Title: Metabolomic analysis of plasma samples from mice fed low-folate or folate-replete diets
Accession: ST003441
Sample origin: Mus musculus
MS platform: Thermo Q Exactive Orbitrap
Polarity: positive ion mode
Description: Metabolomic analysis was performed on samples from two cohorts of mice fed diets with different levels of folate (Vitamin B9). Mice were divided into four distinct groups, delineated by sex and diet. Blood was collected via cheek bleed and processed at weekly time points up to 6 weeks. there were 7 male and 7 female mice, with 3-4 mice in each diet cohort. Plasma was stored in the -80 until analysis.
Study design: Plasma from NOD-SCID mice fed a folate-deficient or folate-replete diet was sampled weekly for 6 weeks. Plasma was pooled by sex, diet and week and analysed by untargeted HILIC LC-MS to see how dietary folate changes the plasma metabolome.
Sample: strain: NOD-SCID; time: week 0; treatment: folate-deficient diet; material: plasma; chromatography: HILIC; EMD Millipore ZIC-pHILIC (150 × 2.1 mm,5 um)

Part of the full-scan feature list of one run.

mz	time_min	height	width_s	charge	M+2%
92.045	3.50	1.7e5	17	-	-
177.055	3.50	1.5e5	26	-	-
226.107	3.50	1.1e5	77	-	-
176.092	3.50	1.0e5	31	-	-
114.128	3.50	1.0e5	14	-	-
161.096	3.50	9.1e4	23	-	-
127.039	3.52	5.8e5	16	-	-
158.060	3.52	1.6e5	16	-	-
155.064	3.52	1.4e5	18	-	-
212.085	3.54	4.4e5	131	-	-
167.082	3.54	2.3e5	38	-	-
84.508	3.54	1.8e5	6	-	-
901.803	3.54	1.3e5	105	-	-
208.101	3.54	1.1e5	19	-	-
286.103	3.56	7.2e5	18	-	-
141.004	3.56	3.4e5	14	-	-
389.083	3.56	3.3e5	26	-	-
211.144	3.56	3.1e5	25	-	-
242.284	3.56	2.5e5	46	-	-
229.118	3.56	2.3e5	50	-	-
387.067	3.56	2.2e5	42	-	-
447.092	3.56	2.2e5	24	-	-
272.124	3.56	2.0e5	27	-	-
253.118	3.56	1.3e5	27	-	-
285.101	3.56	1.2e5	30	-	-
99.055	3.56	1.2e5	90	-	-
920.768	3.56	1.1e5	17	-	-
87.063	3.56	1.1e5	24	-	-
92.083	3.56	9.3e4	13	-	-
112.051	3.58	4.2e5	21	-	-
109.032	3.58	2.4e5	11	-	-
285.084	3.58	1.2e5	19	-	-
255.074	3.58	8.8e4	13	-	-
195.076	3.60	2.8e5	21	-	-
228.069	3.60	1.9e5	31	-	-
212.014	3.60	1.8e5	161	-	-
206.093	3.60	1.7e5	23	-	-
261.121	3.60	1.1e5	35	-	-
371.315	3.60	1.0e5	78	-	-
233.151	3.60	9.5e4	25	-	-
263.102	3.62	4.9e5	27	1	-
240.102	3.62	4.5e5	18	-	-
308.085	3.62	1.2e5	20	-	-
84.044	3.62	1.2e5	45	-	-
787.663	3.62	1.2e5	14	-	-
377.145	3.64	4.3e5	23	-	-
113.071	3.64	3.5e5	18	-	-
287.160	3.64	2.4e5	35	-	-
373.052	3.64	1.3e5	29	-	-
141.066	3.64	9.7e4	35	-	-
175.090	3.64	9.4e4	11	-	-
120.081	3.64	9.3e4	30	-	-
420.332	3.64	8.8e4	39	-	-
85.028	3.68	2.4e5	16	-	-
113.035	3.68	2.0e5	16	-	-
186.076	3.68	1.8e5	24	-	-
232.142	3.68	1.1e5	14	-	-
434.334	3.68	1.1e5	84	-	-
100.112	3.68	1.0e5	24	-	-
132.066	3.68	9.9e4	39	-	-
319.166	3.68	9.8e4	19	-	-
120.044	3.70	5.0e5	16	-	-
281.149	3.70	3.6e5	30	-	-
797.587	3.70	1.2e5	58	-	-
249.185	3.70	1.1e5	55	-	-
137.096	3.70	1.0e5	68	-	-
792.551	3.70	9.6e4	26	-	-
796.524	3.70	9.6e4	19	-	-
161.096	3.70	9.3e4	67	-	-
98.071	3.72	5.7e5	7	-	-
212.081	3.72	1.8e5	33	-	-
423.183	3.72	1.7e5	138	-	-
151.116	3.72	1.2e5	20	-	-
331.002	3.72	1.2e5	33	-	-
162.103	3.72	9.8e4	11	-	-
212.112	3.72	8.8e4	17	-	-
85.076	3.74	1.0e6	11	-	-
118.123	3.74	3.3e5	17	-	-
264.126	3.74	2.2e5	21	-	-
87.175	3.74	1.4e5	8	-	-
840.399	3.74	1.1e5	32	-	-
903.818	3.74	9.7e4	36	-	-
149.071	3.74	9.6e4	32	-	-
282.145	3.74	8.9e4	37	-	-
245.149	3.76	5.4e5	44	1	-
103.087	3.76	2.6e5	18	-	-
234.159	3.76	1.7e5	24	-	-
119.082	3.76	1.2e5	10	-	-
185.027	3.76	9.9e4	11	-	-
140.143	3.76	9.7e4	23	-	-
92.083	3.76	9.5e4	39	-	-
256.263	3.76	9.4e4	26	-	-
158.027	3.78	6.3e5	21	-	-
151.061	3.78	6.0e5	18	-	-
229.155	3.78	3.4e5	39	-	-
283.103	3.78	1.6e5	14	-	-
175.148	3.78	1.3e5	67	-	-
312.163	3.78	1.0e5	45	-	-
257.165	3.78	1.0e5	73	-	-
286.140	3.78	1.0e5	20	-	-
132.102	3.80	1.6e5	25	-	-
215.049	3.80	1.2e5	25	-	-
124.039	3.82	3.5e5	19	-	-
872.768	3.82	2.4e5	103	-	-
178.090	3.82	1.5e5	17	-	-
758.495	3.82	1.3e5	10	-	-
829.553	3.82	9.3e4	30	-	-
97.076	3.82	9.1e4	33	-	-
271.074	3.84	2.6e5	25	-	-
283.140	3.84	1.8e5	33	-	-
241.093	3.84	1.0e5	12	-	-
277.199	3.84	9.6e4	64	-	-
758.638	3.86	1.2e5	64	-	-
127.050	3.86	1.1e5	31	-	-
136.043	3.88	1.9e5	15	-	-
353.207	3.88	1.4e5	106	-	-
72.044	3.88	1.4e5	17	-	-
119.016	3.88	1.4e5	14	-	-
174.055	3.88	1.2e5	12	-	-
128.953	3.88	9.4e4	20	-	-
146.060	3.90	4.4e5	21	-	-
282.010	3.90	2.5e5	18	-	-
164.092	3.90	1.9e5	15	-	-
276.180	3.90	1.8e5	28	-	-
312.130	3.90	1.5e5	18	-	-
87.175	3.90	1.3e5	19	-	-
382.149	3.90	1.2e5	27	-	-
621.814	3.90	1.0e5	13	-	-
185.077	3.90	9.4e4	40	-	-
228.123	3.90	8.8e4	23	-	-
498.346	3.90	8.8e4	14	-	-
619.163	3.90	8.8e4	11	-	-
391.960	3.92	1.1e5	49	-	-
526.377	3.92	9.5e4	40	-	-
192.065	3.94	2.2e5	24	-	-
900.798	3.94	2.0e5	142	-	-
84.508	3.94	1.5e5	15	-	-
138.066	3.94	1.1e5	82	-	-
311.160	3.96	6.3e5	46	-	-
209.102	3.96	3.7e5	29	-	-
202.017	3.96	2.2e5	13	-	-
170.092	3.96	9.4e4	34	-	-
126.091	3.98	1.3e5	71	-	-
244.118	3.98	9.4e4	45	-	-
163.097	3.98	8.9e4	24	-	-
231.134	4.00	9.6e5	34	1	-
162.022	4.00	2.0e5	26	-	-
120.066	4.00	1.2e5	17	-	-
319.139	4.00	1.0e5	28	-	-
253.093	4.02	5.5e5	15	1	-
174.076	4.02	1.4e5	40	-	-
171.138	4.02	1.3e5	58	-	-
188.165	4.02	1.3e5	37	-	-
330.100	4.02	1.2e5	27	-	-
254.102	4.02	1.0e5	19	-	-
787.663	4.02	1.0e5	31	-	-
243.149	4.02	9.8e4	82	-	-
356.041	4.02	8.9e4	9	-	-
383.217	4.04	8.1e5	191	-	-
169.061	4.04	5.7e5	26	-	-
365.207	4.04	5.1e5	190	-	-
188.071	4.04	4.5e5	14	-	-
276.195	4.04	4.3e5	195	-	-
156.102	4.04	3.5e5	28	-	-
898.783	4.04	2.6e5	56	1	-
198.132	4.04	1.7e5	26	-	-
189.123	4.04	1.5e5	46	-	-
313.139	4.04	1.1e5	21	-	-
213.160	4.04	9.4e4	28	-	-
897.772	4.04	8.8e4	37	-	-
160.076	4.06	3.3e5	15	-	-
257.980	4.06	3.0e5	16	-	-
151.087	4.06	1.2e5	55	-	-
175.087	4.06	9.6e4	11	-	-
794.603	4.06	9.3e4	44	-	-
523.359	4.06	8.9e4	19	-	-
875.787	4.08	2.2e5	105	-	-
351.016	4.08	1.6e5	16	-	-
174.113	4.08	1.3e5	30	-	-
240.036	4.08	1.2e5	21	-	-
315.155	4.08	1.0e5	21	-	-
222.076	4.08	9.4e4	16	-	-
139.075	4.10	1.9e5	33	-	-
165.055	4.10	1.1e5	25	-	-
636.555	4.10	9.0e4	27	-	-
336.180	4.10	8.9e4	39	-	-
114.055	4.11	9.0e5	5	-	-
147.044	4.11	6.7e5	19	1	-
128.107	4.11	1.9e5	26	-	-
902.813	4.11	1.4e5	73	-	-
877.802	4.11	1.4e5	111	-	-
804.402	4.11	9.5e4	12	-	-
87.063	4.11	9.1e4	13	-	-
219.113	4.13	3.4e5	25	-	-
848.767	4.13	1.3e5	88	-	-
268.104	4.13	1.2e5	18	-	-
184.060	4.13	1.2e5	19	-	-
133.052	4.13	9.4e4	6	-	-
224.092	4.15	8.1e5	22	1	-
136.076	4.15	7.4e5	21	-	-
